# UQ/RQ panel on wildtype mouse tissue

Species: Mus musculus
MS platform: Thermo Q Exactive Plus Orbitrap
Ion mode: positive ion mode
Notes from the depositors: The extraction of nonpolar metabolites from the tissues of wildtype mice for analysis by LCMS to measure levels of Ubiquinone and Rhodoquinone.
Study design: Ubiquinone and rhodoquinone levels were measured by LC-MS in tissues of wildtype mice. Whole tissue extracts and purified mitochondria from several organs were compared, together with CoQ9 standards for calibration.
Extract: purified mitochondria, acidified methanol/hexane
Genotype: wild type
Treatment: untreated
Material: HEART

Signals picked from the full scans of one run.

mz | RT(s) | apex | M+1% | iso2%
872.691 | 287 | 2.7e4 | - | -
868.719 | 287 | 2.7e4 | - | -
931.716 | 287 | 2.7e4 | - | -
928.739 | 287 | 2.7e4 | - | -
800.655 | 287 | 2.6e4 | - | -
939.747 | 287 | 2.6e4 | - | -
929.741 | 287 | 2.5e4 | - | -
945.736 | 287 | 2.4e4 | - | -
978.757 | 287 | 2.4e4 | - | -
693.472 | 287 | 2.2e4 | - | -
958.737 | 287 | 2.2e4 | - | -
971.753 | 287 | 2.2e4 | - | -
655.569 | 287 | 2.2e4 | - | -
645.491 | 287 | 1.8e4 | - | -
779.684 | 287 | 1.7e4 | - | -
632.481 | 287 | 1.4e4 | - | -
894.727 | 288 | 4.8e4 | - | -
676.236 | 288 | 4.6e4 | 46 | -
689.516 | 288 | 4.1e4 | 53 | -
750.669 | 288 | 3.8e4 | - | -
897.730 | 288 | 3.7e4 | - | -
915.708 | 288 | 3.5e4 | - | -
778.697 | 288 | 3.5e4 | - | -
743.631 | 288 | 3.3e4 | - | -
845.649 | 288 | 3.3e4 | - | -
638.564 | 288 | 3.3e4 | - | -
799.666 | 288 | 3.2e4 | - | -
913.728 | 288 | 3.1e4 | - | -
727.613 | 288 | 3.1e4 | - | -
871.708 | 288 | 2.8e4 | - | -
780.695 | 288 | 2.8e4 | - | -
917.708 | 288 | 2.7e4 | - | -
797.687 | 288 | 2.7e4 | - | -
658.510 | 288 | 2.6e4 | - | -
608.585 | 288 | 2.5e4 | - | -
965.724 | 288 | 2.4e4 | - | -
798.668 | 288 | 2.3e4 | - | -
947.724 | 288 | 2.1e4 | - | -
837.723 | 288 | 1.6e4 | - | -
668.616 | 288 | 6.1e4 | 54 | -
692.658 | 288 | 5.1e4 | - | -
785.672 | 288 | 4.9e4 | - | -
774.677 | 288 | 4.8e4 | - | -
722.655 | 288 | 4.7e4 | 49 | -
642.508 | 288 | 4.2e4 | - | -
600.469 | 288 | 4.2e4 | - | -
754.637 | 288 | 4.1e4 | 76 | -
771.665 | 288 | 4.0e4 | - | -
694.635 | 288 | 3.9e4 | - | -
796.542 | 288 | 3.9e4 | - | -
684.587 | 288 | 3.9e4 | - | -
822.734 | 288 | 3.7e4 | - | -
770.648 | 288 | 3.6e4 | - | -
742.633 | 288 | 3.5e4 | - | -
869.720 | 288 | 3.5e4 | - | -
818.467 | 288 | 3.4e4 | - | -
886.721 | 288 | 3.1e4 | - | -
930.738 | 288 | 3.1e4 | - | -
820.722 | 288 | 3.1e4 | 55 | -
860.661 | 288 | 3.0e4 | - | -
960.755 | 288 | 2.9e4 | - | -
902.709 | 288 | 2.8e4 | 71 | -
900.744 | 288 | 2.7e4 | - | -
720.652 | 288 | 2.6e4 | - | -
859.685 | 288 | 2.6e4 | - | -
687.570 | 288 | 2.6e4 | - | -
769.659 | 288 | 2.6e4 | - | -
678.615 | 288 | 2.5e4 | - | -
630.489 | 288 | 2.3e4 | - | -
878.769 | 288 | 2.3e4 | - | -
974.756 | 288 | 2.1e4 | - | -
659.497 | 288 | 2.0e4 | - | -
854.577 | 288 | 1.9e4 | - | -
725.624 | 288 | 1.8e4 | - | -
757.465 | 288 | 1.6e4 | - | -
866.736 | 288 | 1.6e4 | - | -
765.696 | 288 | 1.5e4 | - | -
851.582 | 288 | 1.5e4 | - | -
646.216 | 288 | 1.4e4 | - | -
806.730 | 289 | 5.1e4 | - | -
650.612 | 289 | 4.4e4 | - | -
698.597 | 289 | 4.2e4 | - | -
672.521 | 289 | 3.5e4 | - | -
915.728 | 289 | 3.4e4 | - | -
667.641 | 289 | 3.0e4 | - | -
856.701 | 289 | 2.9e4 | - | -
801.644 | 289 | 2.8e4 | - | -
741.645 | 289 | 2.7e4 | - | -
726.612 | 289 | 2.6e4 | - | -
898.757 | 289 | 2.4e4 | - | -
809.582 | 289 | 2.3e4 | - | -
940.731 | 289 | 2.1e4 | - | -
964.742 | 289 | 2.1e4 | - | -
807.713 | 289 | 1.9e4 | - | -
973.749 | 289 | 1.9e4 | - | -
767.661 | 289 | 1.7e4 | - | -
680.176 | 289 | 1.6e4 | - | -
635.604 | 289 | 1.5e4 | - | -
666.628 | 289 | 6.0e4 | - | -
705.506 | 289 | 5.7e4 | - | -
